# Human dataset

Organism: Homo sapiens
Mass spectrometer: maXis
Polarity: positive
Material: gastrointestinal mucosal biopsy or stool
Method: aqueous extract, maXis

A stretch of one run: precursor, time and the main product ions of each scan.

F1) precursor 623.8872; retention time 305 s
• 393.9814; 3
• 455.9996; 2
• 476.0079; 3
• 478.0034; 4
• 540.0214; 13
• 558.0315; 4
• 622.0482; 100

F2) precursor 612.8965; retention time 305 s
• 102.0698; 26
• 110.0727; 24
• 117.0942; 15
• 124.0813; 24
• 129.1061; 42
• 132.1063; 24
• 133.0902; 100
• 134.0932; 17
• 139.0899; 15
• 157.1060; 18
• 159.0856; 20
• 171.0797; 17
• 175.1011; 29
• 177.1186; 50
• 178.1245; 22
• 181.1054; 18
• 185.0949; 16
• 187.1150; 20
• 213.0948; 15
• 221.1433; 21
• 352.2089; 20
• 424.2825; 19

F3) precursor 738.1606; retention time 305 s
• 102.0583; 43
• 110.0728; 29
• 129.1068; 51
• 132.1058; 32
• 141.0688; 21
• 157.1368; 22
• 159.0951; 34
• 166.0648; 57
• 173.0952; 21
• 186.1278; 25
• 187.0775; 27
• 201.0934; 22
• 203.1439; 89
• 209.1431; 22
• 214.1245; 28
• 220.1138; 44
• 237.1408; 100
• 244.1007; 19
• 251.1546; 23
• 350.2288; 63
• 356.1549; 19
• 451.2803; 45

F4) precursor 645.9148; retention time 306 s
• 102.0723; 11
• 122.0682; 6
• 124.0860; 12
• 131.0760; 7
• 133.0922; 100
• 134.0953; 9
• 144.0833; 67
• 155.1042; 7
• 166.0977; 48
• 175.1037; 6
• 177.1202; 74
• 178.1232; 7
• 188.1112; 27
• 199.1322; 8
• 210.1234; 9
• 221.1491; 28
• 222.1508; 5
• 232.1390; 7
• 243.1313; 6
• 265.1760; 9
• 375.2140; 6
• 481.2803; 6

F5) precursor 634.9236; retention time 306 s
• 102.0728; 20
• 111.0775; 5
• 124.0869; 21
• 129.1091; 4
• 131.0761; 11
• 133.0924; 100
• 134.0966; 9
• 144.0835; 31
• 146.1000; 10
• 155.1075; 12
• 166.0975; 13
• 168.1170; 4
• 175.1025; 5
• 177.1203; 61
• 178.1227; 8
• 188.1107; 7
• 199.1339; 9
• 210.1228; 4
• 221.1476; 22
• 265.1735; 6
• 331.1858; 5
• 480.2671; 4

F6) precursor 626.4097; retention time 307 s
• 102.0723; 30
• 110.0767; 8
• 117.0979; 8
• 124.0870; 23
• 129.1080; 10
• 131.0774; 7
• 133.0922; 81
• 136.0797; 8
• 146.0992; 13
• 155.1049; 28
• 168.1144; 7
• 175.1068; 10
• 177.1192; 48
• 178.1255; 7
• 199.1319; 7
• 283.1924; 7
• 393.9897; 9
• 456.0097; 7
• 541.0342; 13
• 622.0563; 10
• 623.0608; 100
• 624.0602; 40

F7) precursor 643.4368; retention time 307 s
• 102.0725; 11
• 120.0843; 7
• 124.0859; 19
• 129.1102; 8
• 133.0922; 100
• 134.0947; 8
• 144.0835; 43
• 146.1000; 12
• 155.1071; 17
• 159.0985; 10
• 166.0965; 28
• 175.1057; 10
• 177.1208; 65
• 178.1216; 10
• 188.1131; 21
• 199.1363; 15
• 210.1251; 10
• 221.1483; 32
• 222.1498; 7
• 265.1755; 15
• 419.2535; 6
• 435.2381; 7

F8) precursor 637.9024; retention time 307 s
• 102.0722; 24
• 120.0875; 9
• 124.0851; 23
• 129.1076; 20
• 131.0765; 11
• 133.0922; 100
• 136.0841; 9
• 144.0839; 30
• 155.1072; 16
• 159.0816; 10
• 166.0982; 27
• 175.1052; 11
• 177.1193; 54
• 178.1272; 7
• 187.1546; 12
• 188.1103; 11
• 221.1468; 19
• 227.1305; 9
• 302.1203; 7
• 517.2641; 7
• 602.0531; 13
• 611.3463; 11

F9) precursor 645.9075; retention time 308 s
• 102.0706; 34
• 110.0768; 17
• 120.0859; 13
• 124.0844; 43
• 129.1069; 18
• 131.0748; 8
• 132.0876; 6
• 133.0909; 100
• 134.0934; 7
• 136.0797; 6
• 144.0836; 11
• 146.0990; 19
• 155.1035; 20
• 166.0952; 12
• 177.1172; 62
• 179.1258; 6
• 183.1587; 7
• 188.1097; 8
• 199.1312; 11
• 221.1473; 13
• 229.1606; 7
• 243.1603; 8

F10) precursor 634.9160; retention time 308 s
• 110.0755; 30
• 117.0983; 22
• 120.0829; 75
• 124.0851; 31
• 129.1072; 100
• 133.0900; 79
• 136.0800; 33
• 146.1010; 31
• 147.0821; 22
• 147.1176; 24
• 155.1043; 41
• 166.0937; 40
• 177.1184; 82
• 199.1889; 29
• 210.1275; 28
• 226.1613; 26
• 247.1187; 23
• 266.1680; 26
• 342.2355; 22
• 374.1962; 23
• 392.2305; 23
• 569.2987; 27

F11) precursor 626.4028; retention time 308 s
• 102.0712; 4
• 110.0734; 4
• 120.0854; 4
• 127.0891; 4
• 129.1059; 6
• 133.0907; 8
• 155.1041; 5
• 159.1009; 3
• 183.1562; 4
• 185.1000; 4
• 290.9375; 4
• 393.9847; 4
• 394.9841; 5
• 415.9939; 3
• 478.0034; 6
• 479.0121; 6
• 541.0269; 11
• 542.0295; 4
• 559.0385; 7
• 622.0506; 5
• 623.0547; 100
• 624.0566; 37

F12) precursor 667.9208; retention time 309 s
• 102.0714; 11
• 117.0959; 6
• 124.0846; 12
• 129.1060; 6
• 131.0762; 6
• 133.0911; 100
• 134.0941; 8
• 144.0820; 63
• 146.0988; 5
• 155.1042; 11
• 166.0961; 40
• 175.1025; 8
• 177.1183; 92
• 178.1230; 9
• 188.1099; 20
• 199.1315; 5
• 210.1243; 10
• 221.1460; 27
• 232.1385; 6
• 265.1738; 7
• 309.2028; 5
• 622.0497; 15

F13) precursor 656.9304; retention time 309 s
• 102.0711; 13
• 111.0763; 5
• 124.0851; 11
• 129.1062; 4
• 131.0745; 3
• 133.0910; 100
• 134.0935; 6
• 144.0816; 21
• 146.0988; 8
• 155.1042; 19
• 166.0961; 13
• 175.1023; 7
• 177.1183; 61
• 178.1197; 6
• 188.1086; 7
• 199.1311; 8
• 210.1208; 3
• 221.1451; 24
• 265.1752; 5
• 309.2045; 3
• 375.2108; 3
• 613.3620; 4

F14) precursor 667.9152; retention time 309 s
• 102.0703; 18
• 122.0671; 5
• 124.0839; 9
• 131.0746; 8
• 133.0897; 100
• 134.0922; 10
• 144.0802; 48
• 155.1023; 12
• 166.0945; 32
• 175.1014; 7
• 177.1166; 75
• 178.1196; 5
• 188.1084; 24
• 199.1276; 7
• 210.1207; 6
• 221.1448; 21
• 232.1353; 7
• 265.1725; 8
• 331.1818; 6
• 375.2055; 9
• 479.2549; 6
• 622.0481; 28

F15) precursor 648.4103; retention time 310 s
• 89.0618; 8
• 102.0700; 41
• 124.0863; 23
• 129.1055; 23
• 133.0896; 100
• 134.0939; 18
• 146.0974; 21
• 155.1050; 15
• 168.1109; 9
• 169.1366; 7
• 177.1168; 49
• 183.1532; 13
• 187.1131; 7
• 199.1277; 12
• 211.1455; 12
• 219.1276; 11
• 221.1426; 10
• 226.1610; 8
• 229.1610; 16
• 234.1310; 7
• 287.1222; 8
• 410.2462; 7

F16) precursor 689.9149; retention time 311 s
• 102.0676; 9
• 122.0648; 6
• 124.0811; 7
• 131.0723; 5
• 133.0868; 100
• 134.0902; 8
• 144.0782; 66
• 146.0944; 8
• 155.0998; 9
• 166.0905; 37
• 175.0971; 7
• 177.1129; 75
• 178.1169; 7
• 188.1044; 22
• 199.1266; 6
• 210.1176; 16
• 221.1400; 22
• 232.1321; 8
• 254.1427; 7
• 265.1653; 9
• 287.1474; 6
• 375.1989; 5

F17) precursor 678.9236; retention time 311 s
• 89.0602; 5
• 102.0679; 27
• 117.0907; 7
• 124.0810; 15
• 131.0699; 11
• 133.0872; 100
• 134.0887; 7
• 144.0777; 38
• 146.0942; 14
• 155.0999; 25
• 166.0908; 19
• 175.0966; 10
• 177.1130; 80
• 178.1163; 10
• 188.1037; 9
• 199.1259; 8
• 210.1171; 5
• 221.1399; 24
• 243.1567; 5
• 265.1670; 10
• 283.1760; 5
• 287.1464; 4

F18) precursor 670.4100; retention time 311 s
• 102.0685; 24
• 111.0725; 3
• 113.0604; 4
• 117.0912; 3
• 120.0824; 4
• 124.0809; 20
• 129.1036; 4
• 131.0708; 4
• 133.0865; 100
• 134.0909; 5
• 146.0954; 12
• 155.0999; 23
• 159.1021; 3
• 168.1065; 5
• 175.0973; 13
• 177.1129; 43
• 178.1165; 5
• 199.1250; 5
• 219.1259; 3
• 221.1400; 5
• 265.1669; 3
• 622.0358; 5

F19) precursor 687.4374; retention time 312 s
• 102.0688; 9
• 117.0922; 6
• 124.0810; 18
• 131.0710; 7
• 133.0870; 100
• 134.0911; 6
• 144.0776; 41
• 146.0939; 13
• 155.0994; 19
• 166.0910; 35
• 175.0981; 8
• 177.1131; 81
• 178.1176; 6
• 188.1039; 16
• 199.1256; 5
• 210.1177; 12
• 221.1389; 30
• 232.1305; 7
• 265.1647; 9
• 309.1949; 5
• 567.2982; 4
• 613.3354; 4

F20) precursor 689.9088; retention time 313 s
• 102.0668; 8
• 120.0809; 7
• 122.0644; 5
• 124.0795; 9
• 129.1019; 10
• 131.0690; 6
• 133.0854; 100
• 134.0904; 8
• 136.0755; 4
• 144.0770; 38
• 146.0936; 5
• 155.0976; 8
• 166.0886; 31
• 168.1081; 4
• 177.1121; 53
• 178.1145; 4
• 188.1013; 18
• 203.0667; 5
• 210.1145; 9
• 221.1377; 14
• 567.2928; 4
• 613.3383; 5

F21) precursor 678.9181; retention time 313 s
• 102.0675; 19
• 110.0714; 9
• 117.0898; 8
• 124.0807; 11
• 129.1010; 22
• 131.0699; 10
• 133.0850; 100
• 144.0766; 19
• 146.0933; 10
• 155.0988; 21
• 159.0959; 8
• 164.1040; 7
• 166.0888; 24
• 175.0938; 8
• 177.1118; 57
• 185.0900; 10
• 185.1621; 8
• 210.1170; 7
• 221.1387; 24
• 226.1513; 7
• 327.2045; 7
• 525.2807; 8

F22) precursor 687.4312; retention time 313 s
• 102.0655; 15
• 110.0719; 18
• 115.0808; 15
• 120.0802; 15
• 122.0630; 19
• 129.1012; 64
• 133.0856; 100
• 134.0896; 26
• 144.0759; 36
• 159.0922; 12
• 166.0888; 45
• 177.1119; 72
• 187.1105; 12
• 199.1162; 13
• 201.1217; 16
• 210.1211; 12
• 213.0856; 18
• 219.1223; 11
• 221.1385; 22
• 228.0916; 12
• 229.1558; 12
• 396.1951; 11

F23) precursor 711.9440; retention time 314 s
• 102.0700; 11
• 124.0839; 10
• 129.1055; 7
• 133.0898; 100
• 134.0934; 8
• 144.0810; 60
• 146.0974; 8
• 155.1024; 10
• 166.0945; 45
• 175.1012; 6
• 177.1167; 72
• 178.1208; 6
• 188.1091; 27
• 199.1300; 5
• 210.1230; 11
• 221.1447; 22
• 222.1471; 5
• 232.1371; 12
• 243.1281; 6
• 254.1488; 5
• 265.1734; 10
• 701.4163; 5

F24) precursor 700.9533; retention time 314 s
• 102.0711; 20
• 110.0754; 6
• 120.0863; 4
• 124.0842; 13
• 129.1052; 7
• 131.0741; 5
• 133.0897; 100
• 134.0925; 8
• 144.0803; 21
• 146.0982; 12
• 155.1029; 21
• 166.0945; 22
• 175.1014; 9
• 177.1172; 67
• 178.1202; 6
• 188.1089; 12
• 199.1313; 12
• 213.0945; 4
• 221.1449; 18
• 265.1710; 6
• 283.1826; 5
• 309.1996; 6

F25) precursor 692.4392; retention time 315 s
• 102.0703; 32
• 110.0749; 7
• 111.0771; 6
• 113.0613; 5
• 115.0799; 6
• 117.0948; 6
• 120.0850; 9
• 124.0841; 34
• 129.1067; 12
• 131.0718; 12
• 133.0896; 100
• 134.0924; 6
• 146.0985; 16
• 155.1031; 22
• 159.0976; 5
• 168.1096; 11
• 177.1166; 50
• 186.0975; 4
• 187.1489; 5
• 199.1276; 8
• 221.1432; 15
• 226.1268; 6

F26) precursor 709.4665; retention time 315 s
• 102.0704; 11
• 129.1063; 15
• 131.0745; 8
• 133.0899; 100
• 134.0914; 11
• 136.0803; 7
• 144.0807; 58
• 146.0979; 10
• 155.1039; 22
• 159.0947; 7
• 166.0942; 42
• 175.1004; 7
• 177.1174; 89
• 178.1198; 10
• 188.1080; 32
• 199.1040; 6
• 199.1329; 9
• 210.1227; 11
• 219.1292; 6
• 221.1432; 29
• 283.1841; 6
• 309.1967; 8

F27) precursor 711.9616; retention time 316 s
• 104.0585; 33
• 110.0774; 31
• 120.0875; 21
• 129.1099; 100
• 133.0932; 33
• 136.0837; 48
• 149.0825; 25
• 157.1052; 15
• 177.1212; 21
• 186.1340; 35
• 187.1549; 39
• 201.1334; 16
• 215.1513; 34
• 240.1488; 18
• 243.0928; 18
• 251.1649; 16
• 260.1201; 68
• 300.1339; 21
• 304.1304; 16
• 373.2086; 25
• 401.1884; 18
• 661.4424; 20

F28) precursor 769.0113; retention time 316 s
• 102.0612; 20
• 104.0583; 28
• 110.0778; 18
• 120.0868; 26
• 129.1096; 100
• 136.0826; 39
• 149.0820; 29
• 183.1234; 17
• 186.1343; 27
• 187.1542; 55
• 201.1333; 32
• 215.1509; 35
• 239.1629; 16
• 243.1476; 16
• 260.1197; 86
• 300.1351; 18
• 304.1307; 18
• 373.2094; 39
• 604.4179; 17
• 668.9432; 21
• 732.9936; 20
• 733.4962; 21

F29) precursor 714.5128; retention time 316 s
• 102.0625; 17
• 104.0592; 20
• 110.0770; 21
• 120.0866; 19
• 129.1096; 100
• 133.0934; 46
• 136.0833; 34
• 149.0818; 24
• 177.1225; 29
• 186.1338; 22
• 187.1542; 44
• 197.1385; 15
• 200.1514; 15
• 201.1347; 19
• 215.1509; 29
• 242.1620; 15
• 260.1203; 68
• 300.1353; 18
• 304.1301; 15
• 373.2098; 21
• 383.1766; 14
• 661.4452; 17

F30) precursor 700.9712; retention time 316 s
• 110.0772; 19
• 120.0875; 18
• 129.1088; 100
• 136.0832; 34
• 141.1100; 18
• 187.1534; 54
• 195.1232; 16
• 197.1373; 18
• 200.1504; 18
• 201.1337; 24
• 209.1022; 18
• 215.1513; 21
• 233.1763; 23
• 240.1451; 19
• 244.1044; 16
• 260.1216; 66
• 300.1366; 25
• 304.1284; 21
• 373.2106; 19
• 401.1859; 15
• 604.4189; 19
• 668.9405; 16

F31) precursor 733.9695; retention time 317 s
• 102.0723; 9
• 117.0960; 5
• 120.0860; 6
• 124.0864; 6
• 129.1069; 5
• 133.0920; 100
• 134.0968; 8
• 144.0836; 51
• 145.0844; 5
• 146.1019; 5
• 155.1044; 10
• 166.0976; 39
• 177.1194; 80
• 178.1242; 9
• 188.1117; 27
• 201.1270; 5
• 210.1235; 9
• 221.1464; 26
• 232.1393; 6
• 254.1550; 7
• 265.1766; 9
• 551.3291; 5

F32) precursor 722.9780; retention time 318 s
• 102.0725; 32
• 120.0853; 11
• 124.0857; 18
• 129.1076; 29
• 131.0765; 10
• 133.0916; 100
• 134.0939; 9
• 136.0807; 21
• 144.0824; 23
• 146.1021; 15
• 155.1060; 16
• 166.0963; 10
• 168.1149; 8
• 175.1026; 9
• 177.1194; 69
• 178.1227; 9
• 188.1114; 18
• 199.1347; 14
• 219.1312; 10
• 221.1489; 24
• 283.1860; 8
• 309.2016; 9

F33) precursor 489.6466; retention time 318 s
• 102.0723; 43
• 124.0851; 37
• 131.0727; 13
• 133.0916; 100
• 137.0670; 10
• 144.0848; 26
• 146.1009; 19
• 152.0665; 15
• 155.1072; 15
• 159.1058; 11
• 166.0963; 35
• 174.0777; 21
• 175.1061; 11
• 177.1201; 51
• 221.1465; 28
• 251.0906; 9
• 265.1768; 12
• 277.1104; 12
• 287.1591; 12
• 435.2405; 13
• 437.2593; 14
• 463.2700; 9

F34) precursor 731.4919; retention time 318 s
• 102.0711; 36
• 120.0848; 16
• 124.0854; 14
• 129.1065; 26
• 133.0921; 100
• 134.0945; 12
• 136.0828; 15
• 144.0844; 49
• 146.1011; 11
• 155.1045; 17
• 157.1027; 14
• 166.0972; 25
• 177.1194; 99
• 178.1235; 13
• 183.1601; 11
• 185.0977; 11
• 188.1115; 27
• 199.1303; 11
• 201.1338; 15
• 210.1235; 11
• 221.1490; 20
• 525.3121; 12

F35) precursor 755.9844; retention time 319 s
• 102.0723; 8
• 117.0944; 4
• 124.0861; 6
• 129.1084; 4
• 131.0764; 7
• 133.0921; 100
• 134.0941; 7
• 144.0836; 46
• 146.1003; 5
• 155.1058; 9
• 166.0980; 38
• 175.1044; 5
• 177.1201; 65
• 178.1236; 5
• 188.1110; 27
• 199.1349; 7
• 210.1251; 11
• 221.1488; 20
• 232.1396; 9
• 254.1552; 5
• 265.1772; 9
• 276.1695; 4

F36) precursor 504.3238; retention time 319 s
• 102.0725; 19
• 124.0867; 23
• 131.0689; 11
• 133.0919; 100
• 134.0954; 11
• 139.0573; 7
• 144.0834; 36
• 146.1004; 14
• 152.0667; 8
• 155.1062; 9
• 166.0971; 30
• 168.1152; 6
• 174.0804; 11
• 177.1201; 72
• 188.1123; 13
• 196.0938; 10
• 221.1474; 16
• 349.1984; 7
• 375.2173; 7
• 393.2266; 7
• 437.2567; 9
• 481.2831; 10

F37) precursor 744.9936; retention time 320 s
• 102.0730; 15
• 110.0767; 6
• 113.0646; 7
• 117.0965; 7
• 120.0864; 5
• 124.0859; 16
• 129.1082; 13
• 131.0746; 11
• 133.0925; 100
• 144.0827; 26
• 155.1062; 10
• 166.0970; 18
• 168.1128; 10
• 175.1045; 8
• 177.1202; 82
• 179.1336; 6
• 188.1118; 10
• 199.1308; 8
• 210.1261; 6
• 221.1478; 21
• 265.1762; 7
• 309.2031; 9

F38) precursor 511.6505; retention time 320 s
• 102.0723; 16
• 124.0861; 18
• 133.0917; 100
• 139.0383; 17
• 144.0834; 78
• 146.1004; 16
• 152.0655; 15
• 160.0513; 12
• 166.0977; 30
• 174.0801; 17
• 177.1203; 85
• 178.1222; 16
• 188.1107; 19
• 196.0935; 21
• 221.1476; 19
• 233.0797; 30
• 262.1351; 13
• 277.1095; 13
• 321.1404; 12
• 393.2218; 14
• 437.2603; 14
• 481.2801; 17

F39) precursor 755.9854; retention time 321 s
• 102.0740; 15
• 110.0776; 11
• 120.0866; 9
• 124.0863; 14
• 129.1091; 25
• 133.0923; 100
• 134.0964; 8
• 144.0839; 38
• 146.1010; 11
• 155.1062; 22
• 166.0983; 37
• 168.1142; 13
• 175.1038; 12
• 177.1201; 94
• 178.1240; 8
• 188.1122; 16
• 199.1332; 20
• 210.1264; 12
• 213.0968; 9
• 221.1492; 18
• 226.1640; 10
• 254.1552; 8

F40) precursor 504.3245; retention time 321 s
• 89.0641; 3
• 102.0726; 39
• 111.0786; 7
• 113.0643; 3
• 117.0975; 5
• 120.0844; 3
• 124.0870; 30
• 131.0750; 5
• 133.0925; 100
• 134.0958; 8
• 144.0822; 5
• 146.1005; 27
• 152.0647; 4
• 155.1062; 11
• 166.0977; 4
• 168.1131; 3
• 175.1047; 7
• 177.1201; 44
• 178.1245; 5
• 221.1491; 4
• 233.0811; 3
• 240.1220; 3

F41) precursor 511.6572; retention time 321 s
• 102.0725; 40
• 115.0800; 5
• 124.0866; 29
• 133.0926; 100
• 134.0974; 5
• 144.0835; 23
• 146.0999; 18
• 155.1063; 14
• 159.1085; 4
• 166.0977; 10
• 168.1151; 6
• 175.1055; 4
• 177.1206; 60
• 178.1233; 6
• 188.1129; 6
• 221.1494; 12
• 261.1449; 4
• 265.1779; 4
• 349.1990; 6
• 393.2268; 9
• 437.2555; 11
• 481.2851; 11

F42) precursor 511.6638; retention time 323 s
• 102.0708; 53
• 117.0931; 9
• 120.0842; 8
• 124.0841; 46
• 131.0721; 12
• 133.0892; 100
• 144.0806; 32
• 146.0985; 28
• 155.1044; 26
• 166.0950; 20
• 168.1079; 12
• 175.1043; 8
• 177.1163; 63
• 195.1394; 7
• 221.1442; 22
• 275.9604; 7
• 287.1487; 11
• 349.1915; 15
• 371.2272; 8
• 393.2237; 8
• 437.2421; 11
• 437.2570; 11

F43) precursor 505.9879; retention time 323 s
• 98.9956; 8
• 102.0717; 36
• 111.0749; 11
• 120.0859; 13
• 124.0847; 32
• 129.1057; 16
• 133.0891; 100
• 134.0943; 14
• 134.1159; 6
• 135.1122; 7
• 142.0949; 9
• 156.0842; 10
• 159.0923; 6
• 177.1174; 30
• 186.0903; 8
• 200.1402; 7
• 240.1391; 7
• 252.1445; 10
• 280.1302; 7
• 292.6909; 7
• 322.1934; 7
• 447.2416; 6

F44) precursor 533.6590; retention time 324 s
• 102.0693; 17
• 124.0820; 20
• 133.0877; 100
• 134.0906; 6
• 144.0788; 53
• 146.0958; 10
• 152.0607; 12
• 155.1010; 10
• 166.0921; 21
• 174.0745; 7
• 177.1145; 79
• 178.1174; 8
• 188.1048; 15
• 196.0880; 10
• 199.0961; 7
• 221.1416; 20
• 287.1495; 5
• 349.1869; 8
• 375.2057; 6
• 393.2121; 7
• 437.2411; 9
• 525.2962; 8

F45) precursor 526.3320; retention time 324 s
• 89.0608; 3
• 102.0692; 35
• 111.0732; 6
• 124.0819; 18
• 131.0710; 4
• 133.0877; 100
• 134.0910; 7
• 135.1039; 4
• 144.0785; 20
• 146.0952; 16
• 155.1013; 8
• 166.0928; 7
• 168.1084; 3
• 177.1142; 49
• 188.1063; 5
• 199.1292; 4
• 221.1407; 11
• 265.1685; 4
• 349.1876; 4
• 393.2141; 10
• 437.2393; 6
• 481.2671; 7

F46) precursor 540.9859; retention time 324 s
• 124.0820; 13
• 133.0879; 100
• 144.0782; 73
• 146.0961; 9
• 152.0615; 13
• 155.1007; 10
• 166.0919; 40
• 174.0751; 14
• 177.1143; 97
• 178.1172; 13
• 188.1050; 27
• 196.0883; 12
• 210.1180; 20
• 221.1409; 23
• 232.1314; 9
• 233.0724; 9
• 265.1667; 10
• 277.1009; 10
• 435.2215; 9
• 437.2366; 13
• 481.2665; 9
• 525.2917; 10

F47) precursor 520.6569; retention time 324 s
• 102.0694; 48
• 103.0699; 3
• 111.0736; 8
• 113.0612; 3
• 115.0775; 4
• 117.0922; 6
• 120.0789; 3
• 124.0826; 35
• 131.0722; 4
• 133.0881; 100
• 134.0913; 7
• 136.0616; 3
• 146.0953; 18
• 155.1011; 11
• 168.1127; 3
• 175.0973; 7
• 177.1146; 35
• 178.1176; 3
• 221.1403; 4
• 265.1652; 2
• 283.1791; 3
• 341.2416; 2

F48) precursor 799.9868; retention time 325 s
• 101.0727; 14
• 110.0732; 23
• 119.0499; 18
• 120.0829; 65
• 129.1034; 34
• 131.0722; 16
• 133.0882; 100
• 136.0771; 80
• 144.0787; 56
• 157.0989; 16
• 166.0912; 73
• 177.1148; 78
• 178.1176; 15
• 188.1063; 36
• 221.1420; 18
• 230.1152; 15
• 238.1240; 15
• 292.0800; 18
• 305.1017; 15
• 339.1706; 18
• 431.1492; 14
• 465.1381; 22

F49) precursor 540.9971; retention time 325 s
• 102.0681; 35
• 111.0746; 4
• 124.0816; 29
• 131.0713; 5
• 133.0870; 100
• 134.0912; 5
• 144.0777; 22
• 146.0949; 19
• 155.1001; 14
• 166.0917; 11
• 168.1069; 8
• 177.1132; 51
• 178.1175; 7
• 188.1039; 6
• 190.1191; 4
• 221.1397; 12
• 287.1457; 5
• 349.1871; 4
• 393.2103; 8
• 437.2376; 6
• 481.2672; 7
• 525.2900; 7

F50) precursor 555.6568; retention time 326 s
• 102.0683; 14
• 124.0818; 11
• 131.0617; 10
• 133.0870; 100
• 134.0906; 14
• 138.0340; 9
• 144.0776; 90
• 146.0956; 10
• 152.0600; 11
• 166.0903; 56
• 177.1132; 96
• 178.1174; 12
• 188.1037; 30
• 196.0866; 9
• 210.1156; 21
• 221.1399; 26
• 232.1301; 13
• 265.1663; 10
• 277.0956; 9
• 525.2889; 11

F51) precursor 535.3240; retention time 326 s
• 89.0606; 3
• 102.0683; 46
• 111.0731; 9
• 113.0602; 3
• 115.0761; 4
• 117.0911; 4
• 124.0812; 28
• 131.0708; 4
• 133.0870; 100
• 134.0897; 6
• 142.0932; 3
• 144.0784; 3
• 146.0935; 22
• 155.0996; 18
• 159.1008; 4
• 168.1073; 4
• 175.0981; 6
• 177.1130; 47
• 178.1176; 5
• 199.1285; 3
• 221.1395; 7
• 265.1697; 2

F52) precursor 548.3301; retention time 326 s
• 102.0690; 20
• 124.0815; 24
• 133.0873; 100
• 134.0895; 8
• 137.0635; 8
• 144.0780; 38
• 146.0947; 10
• 155.0985; 9
• 166.0906; 35
• 168.1076; 7
• 174.0728; 8
• 175.0972; 9
• 177.1132; 88
• 178.1167; 8
• 188.1036; 15
• 210.1171; 7
• 221.1395; 26
• 265.1666; 10
• 349.1869; 9
• 393.2105; 8
• 419.2289; 7
• 525.2891; 7

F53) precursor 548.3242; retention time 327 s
• 102.0666; 34
• 111.0723; 7
• 117.0886; 6
• 124.0804; 23
• 133.0852; 100
• 139.0499; 7
• 144.0765; 32
• 146.0922; 17
• 152.0576; 6
• 155.0981; 8
• 166.0880; 16
• 168.1067; 6
• 174.0723; 8
• 175.0949; 10
• 177.1108; 67
• 178.1141; 6
• 188.1026; 9
• 199.1222; 9
• 221.1362; 13
• 349.1773; 6
• 393.2082; 6
• 481.2545; 6

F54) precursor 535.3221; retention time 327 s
• 89.0585; 5
• 102.0673; 48
• 111.0730; 6
• 113.0592; 6
• 115.0763; 4
• 116.0837; 3
• 117.0902; 5
• 124.0796; 32
• 131.0710; 7
• 132.0843; 4
• 133.0854; 100
• 146.0924; 19
• 155.0984; 11
• 159.1013; 5
• 177.1108; 37
• 178.1146; 3
• 201.1078; 4
• 207.0653; 3
• 219.1264; 5
• 221.1364; 4
• 239.1433; 3
• 533.3173; 3

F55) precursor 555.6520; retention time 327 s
• 102.0666; 31
• 124.0801; 34
• 133.0853; 100
• 134.0878; 8
• 144.0761; 37
• 146.0931; 19
• 155.0977; 13
• 166.0889; 28
• 168.1049; 6
• 175.0952; 5
• 177.1110; 74
• 178.1139; 7
• 188.1025; 6
• 199.0916; 4
• 210.1170; 4
• 221.1367; 16
• 265.1647; 5
• 349.1826; 4
• 393.2079; 8
• 437.2318; 6
• 481.2597; 8
• 525.2817; 7

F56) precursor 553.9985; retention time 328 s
• 102.0676; 35
• 111.0719; 5
• 113.0590; 4
• 124.0801; 31
• 131.0682; 8
• 133.0854; 100
• 134.0885; 8
• 144.0758; 15
• 146.0925; 21
• 155.0970; 17
• 159.1010; 5
• 166.0869; 11
• 168.1063; 8
• 175.0948; 5
• 177.1110; 63
• 178.1156; 5
• 190.1181; 5
• 221.1370; 15
• 349.1824; 5
• 393.2042; 7
• 437.2310; 7
• 525.2836; 5

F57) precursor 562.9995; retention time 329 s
• 102.0674; 25
• 124.0799; 14
• 131.0663; 7
• 133.0852; 100
• 134.0893; 7
• 144.0764; 44
• 146.0940; 12
• 152.0576; 7
• 155.0984; 9
• 166.0884; 27
• 174.0714; 8
• 175.0950; 7
• 177.1113; 73
• 178.1146; 8
• 188.1019; 19
• 221.1370; 21
• 232.1261; 6
• 265.1621; 6
• 349.1815; 6
• 435.2188; 6
• 437.2326; 8
• 523.2689; 5

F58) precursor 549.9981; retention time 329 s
• 89.0589; 5
• 102.0669; 54
• 104.0491; 2
• 111.0731; 6
• 113.0609; 4
• 117.0899; 5
• 124.0800; 28
• 131.0703; 9
• 133.0851; 100
• 134.0883; 5
• 144.0755; 2
• 146.0922; 20
• 155.0982; 13
• 166.0875; 3
• 168.1038; 5
• 175.0941; 6
• 177.1113; 36
• 178.1099; 4
• 188.1045; 2
• 199.1237; 2
• 221.1375; 6
• 283.1743; 3

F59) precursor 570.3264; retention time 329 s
• 102.0669; 35
• 124.0802; 24
• 133.0854; 100
• 134.0880; 9
• 144.0753; 43
• 146.0928; 28
• 155.0984; 18
• 166.0882; 32
• 168.1058; 8
• 175.0943; 10
• 177.1113; 71
• 178.1144; 11
• 188.1019; 15
• 199.1246; 7
• 210.1135; 12
• 221.1369; 23
• 265.1620; 9
• 305.1542; 7
• 393.2090; 10
• 437.2347; 7
• 481.2583; 12
• 525.2845; 6

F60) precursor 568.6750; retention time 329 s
• 102.0671; 32
• 111.0710; 4
• 124.0800; 24
• 131.0683; 5
• 133.0853; 100
• 134.0893; 8
• 144.0764; 26
• 146.0924; 21
• 155.0975; 23
• 166.0891; 19
• 174.0716; 6
• 175.0937; 7
• 177.1113; 62
• 178.1141; 6
• 188.1028; 10
• 190.1187; 4
• 221.1365; 20
• 232.1261; 5
• 265.1642; 5
• 349.1821; 5
• 393.2086; 5
• 525.2828; 6

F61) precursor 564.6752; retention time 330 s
• 89.0596; 2
• 102.0679; 59
• 111.0721; 5
• 113.0607; 4
• 115.0762; 3
• 117.0920; 3
• 120.0790; 2
• 124.0802; 34
• 131.0691; 7
• 133.0860; 100
• 134.0892; 9
• 135.1001; 2
• 144.0770; 3
• 146.0929; 22
• 155.0990; 20
• 159.1006; 4
• 166.0897; 2
• 168.1070; 4
• 175.0973; 6
• 177.1118; 45
• 178.1156; 5
• 221.1373; 6

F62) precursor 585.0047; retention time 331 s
• 102.0669; 18
• 124.0802; 14
• 133.0860; 100
• 134.0882; 9
• 144.0766; 75
• 166.0898; 53
• 177.1120; 94
• 178.1152; 9
• 188.1030; 30
• 210.1160; 20
• 221.1378; 29
• 232.1286; 12
• 233.0686; 8
• 243.1194; 8
• 254.1396; 10
• 265.1624; 10
• 375.1984; 12
• 419.2259; 9
• 437.2327; 10
• 481.2613; 8
• 569.3126; 8

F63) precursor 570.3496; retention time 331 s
• 102.0670; 35
• 111.0731; 7
• 124.0805; 33
• 131.0707; 6
• 133.0856; 100
• 134.0894; 7
• 144.0765; 18
• 146.0947; 22
• 155.0992; 12
• 166.0890; 8
• 168.1065; 6
• 177.1116; 55
• 178.1155; 8
• 188.1024; 6
• 190.1192; 6
• 221.1375; 16
• 287.1478; 6
• 349.1839; 5
• 393.2080; 5
• 437.2367; 9
• 481.2618; 8
• 525.2841; 7
